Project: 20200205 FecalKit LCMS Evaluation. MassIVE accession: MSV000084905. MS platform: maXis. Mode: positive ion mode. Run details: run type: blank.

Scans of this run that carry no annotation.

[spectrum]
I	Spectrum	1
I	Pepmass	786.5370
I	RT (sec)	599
No.  m/z (Th)  Relative intensity
1  122.0715  35
2  124.0608  100
3  251.0295  15
4  327.0721  15
5  439.1881  14
6  495.2623  12
7  551.3267  25
8  607.3889  12
9  663.4611  27
10  664.4652  13

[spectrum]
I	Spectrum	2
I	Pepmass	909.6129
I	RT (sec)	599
No.  m/z (Th)  Relative intensity
1  124.0613  81
2  247.1549  100
3  248.1488  11
4  253.1235  11
5  553.2476  10
6  685.4432  14
7  808.4485  12
8  906.5944  10
9  907.5485  10
10  907.6084  15

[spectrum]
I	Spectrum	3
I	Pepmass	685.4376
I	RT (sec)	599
No.  m/z (Th)  Relative intensity
1  685.4380  100

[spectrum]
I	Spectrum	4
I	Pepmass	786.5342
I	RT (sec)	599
No.  m/z (Th)  Relative intensity
1  122.0709  49
2  124.0611  100
3  439.2046  8
4  495.2603  14
5  551.3270  13
6  607.3895  11
7  663.4586  19
8  664.4532  7
9  783.0331  11
10  786.5358  15

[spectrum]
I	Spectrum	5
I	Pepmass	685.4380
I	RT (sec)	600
No.  m/z (Th)  Relative intensity
1  685.4383  100

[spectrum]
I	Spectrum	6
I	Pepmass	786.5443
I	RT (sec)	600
No.  m/z (Th)  Relative intensity
1  122.0703  91
2  123.0723  9
3  124.0610  100
4  439.1952  16
5  495.2664  17
6  496.2701  10
7  551.3280  21
8  607.3885  13
9  663.4536  37
10  664.4651  15

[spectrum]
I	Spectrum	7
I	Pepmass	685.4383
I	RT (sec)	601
No.  m/z (Th)  Relative intensity
1  685.4386  100

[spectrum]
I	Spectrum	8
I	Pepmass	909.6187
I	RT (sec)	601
No.  m/z (Th)  Relative intensity
1  124.0614  51
2  206.1312  3
3  247.1515  100
4  247.1848  5
5  248.1550  17
6  685.4445  13
7  813.0487  4
8  835.8149  3
9  892.3596  5
10  906.9969  3

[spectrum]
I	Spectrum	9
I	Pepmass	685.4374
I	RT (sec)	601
No.  m/z (Th)  Relative intensity
1  685.4373  100

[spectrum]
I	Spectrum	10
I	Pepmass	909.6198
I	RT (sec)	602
No.  m/z (Th)  Relative intensity
1  124.0615  50
2  125.0665  7
3  206.1214  7
4  246.1368  4
5  247.1527  100
6  248.1547  10
7  685.4356  12
8  743.4019  4
9  905.6296  12
10  907.5817  4

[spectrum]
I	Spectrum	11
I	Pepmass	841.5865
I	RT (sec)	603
No.  m/z (Th)  Relative intensity
1  99.0517  12
2  216.9029  10
3  454.8826  10
4  657.8775  11
5  671.3116  10
6  776.0969  13
7  823.2405  11
8  837.8286  10
9  838.3274  11
10  841.5747  100

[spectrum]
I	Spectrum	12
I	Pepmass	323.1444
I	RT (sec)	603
No.  m/z (Th)  Relative intensity
1  101.0292  59
2  137.0326  60
3  138.8635  47
4  163.0568  49
5  168.0517  77
6  193.0599  50
7  306.1330  70
8  321.1233  67
9  321.1949  56
10  321.2301  100

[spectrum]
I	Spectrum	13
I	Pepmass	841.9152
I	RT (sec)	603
No.  m/z (Th)  Relative intensity
1  148.9621  9
2  197.0568  10
3  207.0437  9
4  349.1859  14
5  406.9229  9
6  611.4302  11
7  657.4308  10
8  831.0548  9
9  839.5805  12
10  841.9194  100

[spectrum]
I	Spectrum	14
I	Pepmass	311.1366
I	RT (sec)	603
No.  m/z (Th)  Relative intensity
1  97.0704  13
2  139.0111  13
3  179.0470  20
4  181.0655  31
5  182.9242  12
6  219.1210  12
7  237.0964  23
8  272.9546  12
9  309.1181  30
10  311.1364  100

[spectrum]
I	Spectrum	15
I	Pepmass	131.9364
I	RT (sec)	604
No.  m/z (Th)  Relative intensity
1  86.0666  32
2  98.9192  3
3  103.9126  4
4  103.9281  18
5  121.9396  100
6  131.9363  65

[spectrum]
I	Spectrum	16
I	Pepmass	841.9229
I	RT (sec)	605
No.  m/z (Th)  Relative intensity
1  195.0827  12
2  206.9285  10
3  212.9927  11
4  448.9919  11
5  765.0170  10
6  798.9708  14
7  813.0455  11
8  824.0580  15
9  837.8215  13
10  841.9236  100

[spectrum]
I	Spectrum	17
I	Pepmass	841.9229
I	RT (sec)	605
No.  m/z (Th)  Relative intensity
1  132.9642  15
2  309.1599  12
3  312.0610  15
4  335.1981  12
5  454.9466  11
6  516.4135  11
7  797.3142  13
8  823.8134  12
9  839.4442  12
10  841.9240  100

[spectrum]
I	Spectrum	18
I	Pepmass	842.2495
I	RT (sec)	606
No.  m/z (Th)  Relative intensity
1  80.9179  17
2  218.9012  12
3  226.9368  13
4  347.1561  12
5  776.0673  17
6  791.2251  13
7  804.7922  14
8  829.7538  13
9  840.6735  13
10  842.2449  100

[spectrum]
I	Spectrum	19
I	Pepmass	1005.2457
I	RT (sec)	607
No.  m/z (Th)  Relative intensity
1  300.0514  14
2  328.1642  13
3  333.1585  15
4  385.1832  13
5  439.8735  12
6  446.1357  12
7  526.2233  19
8  557.2668  12
9  1003.2563  100
10  1005.2465  88

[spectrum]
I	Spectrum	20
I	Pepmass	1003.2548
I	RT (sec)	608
No.  m/z (Th)  Relative intensity
1  253.0902  19
2  281.0482  27
3  355.0609  39
4  371.0960  35
5  385.1761  20
6  430.0939  21
7  664.4443  19
8  746.9901  19
9  883.3583  22
10  1003.2607  100

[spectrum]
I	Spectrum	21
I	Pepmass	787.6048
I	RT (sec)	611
No.  m/z (Th)  Relative intensity
1  124.0640  34
2  187.0191  75
3  216.9092  24
4  339.1281  18
5  623.5484  26
6  663.4903  18
7  664.4460  22
8  783.5118  19
9  784.5125  24
10  787.5969  100

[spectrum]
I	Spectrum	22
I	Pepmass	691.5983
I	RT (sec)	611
No.  m/z (Th)  Relative intensity
1  181.0676  10
2  253.0779  10
3  269.1180  10
4  321.2282  32
5  650.9572  10
6  688.4417  14
7  689.5875  13
8  689.8462  13
9  690.0522  17
10  691.6072  100

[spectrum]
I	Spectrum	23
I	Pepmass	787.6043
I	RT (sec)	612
No.  m/z (Th)  Relative intensity
1  124.0607  27
2  187.0161  100
3  188.0168  19
4  273.1019  15
5  663.4533  18
6  784.0347  14
7  784.5299  29
8  785.3834  21
9  785.6966  21
10  787.5988  80

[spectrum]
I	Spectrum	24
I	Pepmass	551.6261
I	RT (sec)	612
No.  m/z (Th)  Relative intensity
1  90.9441  5
2  216.9065  5
3  218.9100  5
4  251.1075  5
5  277.1282  4
6  281.1227  5
7  296.3215  4
8  298.3318  24
9  299.3347  7
10  551.6302  100

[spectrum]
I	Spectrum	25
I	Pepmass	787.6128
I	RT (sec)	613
No.  m/z (Th)  Relative intensity
1  124.0633  83
2  181.0646  34
3  187.0181  100
4  233.0642  25
5  255.0384  24
6  431.2710  24
7  469.2282  51
8  726.8414  23
9  771.3000  24
10  784.6302  23

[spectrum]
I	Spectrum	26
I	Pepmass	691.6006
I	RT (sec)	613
No.  m/z (Th)  Relative intensity
1  123.0914  9
2  181.0631  8
3  213.1055  7
4  226.9332  13
5  311.1368  7
6  321.2290  32
7  385.1673  9
8  689.3738  13
9  689.5063  11
10  691.5959  100

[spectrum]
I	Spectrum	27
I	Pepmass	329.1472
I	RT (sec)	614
No.  m/z (Th)  Relative intensity
1  90.9460  23
2  137.0353  10
3  158.9412  16
4  181.0604  8
5  197.0601  19
6  239.1016  6
7  255.1035  13
8  327.1323  21
9  327.1729  12
10  329.1497  100

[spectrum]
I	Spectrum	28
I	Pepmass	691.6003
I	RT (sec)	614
No.  m/z (Th)  Relative intensity
1  80.9165  10
2  205.0273  11
3  263.1178  11
4  321.2321  30
5  385.1778  15
6  465.3714  10
7  688.4449  13
8  689.3891  16
9  689.4435  12
10  691.6015  100

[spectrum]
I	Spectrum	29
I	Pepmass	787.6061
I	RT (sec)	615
No.  m/z (Th)  Relative intensity
1  122.0693  19
2  181.0619  15
3  187.0176  100
4  441.2109  12
5  624.5420  13
6  744.9902  19
7  776.4985  13
8  784.1848  12
9  785.3743  11
10  787.6069  80

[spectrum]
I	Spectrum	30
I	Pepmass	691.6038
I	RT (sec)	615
No.  m/z (Th)  Relative intensity
1  165.0340  7
2  200.9327  8
3  209.0648  14
4  311.1400  9
5  321.2316  27
6  464.3451  8
7  688.7056  8
8  689.4617  8
9  689.5785  7
10  691.6029  100

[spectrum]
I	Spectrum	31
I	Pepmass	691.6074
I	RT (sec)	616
No.  m/z (Th)  Relative intensity
1  223.0784  10
2  321.2291  45
3  322.2331  13
4  649.0051  9
5  689.3495  15
6  689.3930  11
7  689.5052  9
8  689.5415  9
9  689.8793  8
10  691.5991  100

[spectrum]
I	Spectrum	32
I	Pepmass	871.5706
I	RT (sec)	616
No.  m/z (Th)  Relative intensity
1  221.1021  27
2  447.2094  33
3  465.2062  25
4  533.2491  56
5  534.2573  30
6  592.2736  26
7  593.2751  65
8  594.2751  35
9  792.8885  22
10  871.5760  100

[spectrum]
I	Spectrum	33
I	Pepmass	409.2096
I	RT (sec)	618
No.  m/z (Th)  Relative intensity
1  80.9163  40
2  123.0180  24
3  183.0499  23
4  209.0597  22
5  253.0892  22
6  295.1031  24
7  407.1979  41
8  407.2352  31
9  407.2644  23
10  409.2064  100

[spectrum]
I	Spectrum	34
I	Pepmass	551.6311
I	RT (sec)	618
No.  m/z (Th)  Relative intensity
1  123.0158  2
2  226.9381  3
3  255.9736  2
4  298.3356  18
5  299.3393  8
6  321.1150  2
7  419.1856  3
8  549.3371  5
9  549.6110  4
10  551.6290  100

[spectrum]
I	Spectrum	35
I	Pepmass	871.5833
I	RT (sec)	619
No.  m/z (Th)  Relative intensity
1  191.0121  13
2  449.2643  11
3  460.2258  16
4  461.2260  14
5  533.2567  48
6  534.2572  32
7  592.2690  10
8  593.2754  46
9  594.2795  20
10  871.5870  100

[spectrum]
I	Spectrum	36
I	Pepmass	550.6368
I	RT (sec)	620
No.  m/z (Th)  Relative intensity
1  123.0216  35
2  163.0512  14
3  179.1041  13
4  234.1138  11
5  281.8940  11
6  298.3354  100
7  299.3372  23
8  326.8651  10
9  352.1332  12
10  411.2371  10

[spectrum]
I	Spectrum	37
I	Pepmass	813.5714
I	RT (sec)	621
No.  m/z (Th)  Relative intensity
1  235.1186  13
2  447.2072  13
3  535.2654  95
4  536.2675  23
5  787.2849  14
6  798.2960  14
7  811.7201  14
8  811.8075  18
9  812.0489  39
10  813.5714  100

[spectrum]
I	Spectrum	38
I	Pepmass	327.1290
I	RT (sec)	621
No.  m/z (Th)  Relative intensity
1  90.9466  100
2  116.9486  13
3  123.0152  12
4  158.9420  32
5  190.8921  18
6  193.0648  16
7  221.0984  11
8  287.1609  14
9  325.1565  27
10  325.1826  21

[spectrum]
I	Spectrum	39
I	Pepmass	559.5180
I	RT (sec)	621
No.  m/z (Th)  Relative intensity
1  197.0569  6
2  218.8994  7
3  271.1029  6
4  347.1826  6
5  403.1807  7
6  556.2847  9
7  557.2810  12
8  557.3358  6
9  557.5591  9
10  559.5131  100

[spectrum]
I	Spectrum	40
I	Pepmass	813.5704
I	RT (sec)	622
No.  m/z (Th)  Relative intensity
1  394.8584  16
2  434.2385  17
3  447.2109  22
4  534.2539  18
5  535.2659  77
6  536.2717  31
7  811.6725  18
8  811.8013  30
9  812.0432  47
10  813.5710  100

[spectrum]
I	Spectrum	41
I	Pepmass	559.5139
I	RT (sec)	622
No.  m/z (Th)  Relative intensity
1  216.9065  6
2  226.9361  7
3  237.0937  9
4  253.1261  5
5  283.2550  5
6  352.8896  5
7  557.2528  13
8  557.2957  12
9  557.4338  5
10  559.5181  100

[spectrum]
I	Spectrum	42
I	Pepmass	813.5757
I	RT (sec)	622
No.  m/z (Th)  Relative intensity
1  209.0596  13
2  461.2298  16
3  462.2321  12
4  534.2486  19
5  535.2665  81
6  536.2697  38
7  537.2886  14
8  810.6119  12
9  811.8262  14
10  813.5688  100

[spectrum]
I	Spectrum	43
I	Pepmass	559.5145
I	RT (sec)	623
No.  m/z (Th)  Relative intensity
1  80.9168  6
2  90.9470  5
3  120.9162  3
4  123.0161  5
5  216.9107  3
6  223.0716  3
7  226.9378  3
8  305.2182  3
9  557.2875  12
10  559.5147  100

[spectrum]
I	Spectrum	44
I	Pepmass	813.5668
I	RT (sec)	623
No.  m/z (Th)  Relative intensity
1  447.2133  16
2  461.2327  16
3  507.2774  17
4  534.2596  60
5  535.2660  63
6  536.2739  43
7  811.5495  16
8  811.6000  16
9  812.0513  25
10  813.5726  100

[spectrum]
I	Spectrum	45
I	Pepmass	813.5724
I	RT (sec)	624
No.  m/z (Th)  Relative intensity
1  216.9055  9
2  447.2099  23
3  534.2600  23
4  535.2692  100
5  536.2718  42
6  809.6680  9
7  810.6738  9
8  811.5958  12
9  811.8070  10
10  813.5717  56

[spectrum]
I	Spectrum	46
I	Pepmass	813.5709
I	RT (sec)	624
No.  m/z (Th)  Relative intensity
1  447.2118  11
2  461.2287  8
3  534.2565  25
4  535.2638  54
5  536.2753  25
6  811.5567  12
7  811.6710  8
8  811.7974  15
9  812.0505  20
10  813.5736  100

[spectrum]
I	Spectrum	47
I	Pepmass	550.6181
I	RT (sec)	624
No.  m/z (Th)  Relative intensity
1  195.0412  9
2  298.3328  100
3  299.3373  18
4  309.1540  10
5  379.1798  13
6  419.1808  10
7  475.9178  10
8  481.2521  11
9  547.3450  16
10  548.3800  11

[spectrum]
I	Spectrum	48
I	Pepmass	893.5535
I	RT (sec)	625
No.  m/z (Th)  Relative intensity
1  226.9340  13
2  323.1479  13
3  539.2405  100
4  540.2468  25
5  615.2515  16
6  890.2937  15
7  890.6057  23
8  890.9407  28
9  891.2964  24
10  893.5610  37

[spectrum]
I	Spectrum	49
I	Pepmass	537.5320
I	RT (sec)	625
No.  m/z (Th)  Relative intensity
1  167.0211  21
2  226.9350  26
3  237.0946  20
4  255.1000  29
5  281.2799  24
6  282.2641  100
7  283.2711  46
8  299.3102  23
9  401.1208  20
10  535.2841  33

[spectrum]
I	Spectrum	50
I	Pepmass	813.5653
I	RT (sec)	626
No.  m/z (Th)  Relative intensity
1  225.0602  11
2  435.2460  13
3  447.2148  23
4  461.2351  19
5  469.2861  11
6  508.2732  11
7  534.2535  50
8  535.2660  100
9  536.2701  42
10  813.5725  95

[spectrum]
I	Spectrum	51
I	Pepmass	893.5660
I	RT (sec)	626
No.  m/z (Th)  Relative intensity
1  226.9297  6
2  315.1783  8
3  510.1941  7
4  539.2390  100
5  540.2413  29
6  541.2406  10
7  890.2703  8
8  890.6128  14
9  890.9534  14
10  893.5662  35

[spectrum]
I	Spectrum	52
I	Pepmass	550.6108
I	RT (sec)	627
No.  m/z (Th)  Relative intensity
1  90.9482  17
2  123.0154  14
3  146.9783  11
4  164.0553  13
5  226.9345  12
6  290.9060  11
7  293.1261  10
8  296.3188  16
9  298.3330  100
10  364.7762  10

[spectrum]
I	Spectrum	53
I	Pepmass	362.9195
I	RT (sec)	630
No.  m/z (Th)  Relative intensity
1  90.9459  100
2  158.9412  57
3  190.0518  12
4  226.9387  48
5  305.1959  13
6  315.1300  15
7  322.9682  24
8  345.0734  15
9  361.1368  56
10  361.1884  29

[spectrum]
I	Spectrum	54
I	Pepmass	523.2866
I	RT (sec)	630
No.  m/z (Th)  Relative intensity
1  139.0470  45
2  165.9133  47
3  226.9343  45
4  279.0693  43
5  480.9832  41
6  520.6118  38
7  521.2341  100
8  521.2772  91
9  521.3686  37
10  523.2836  94
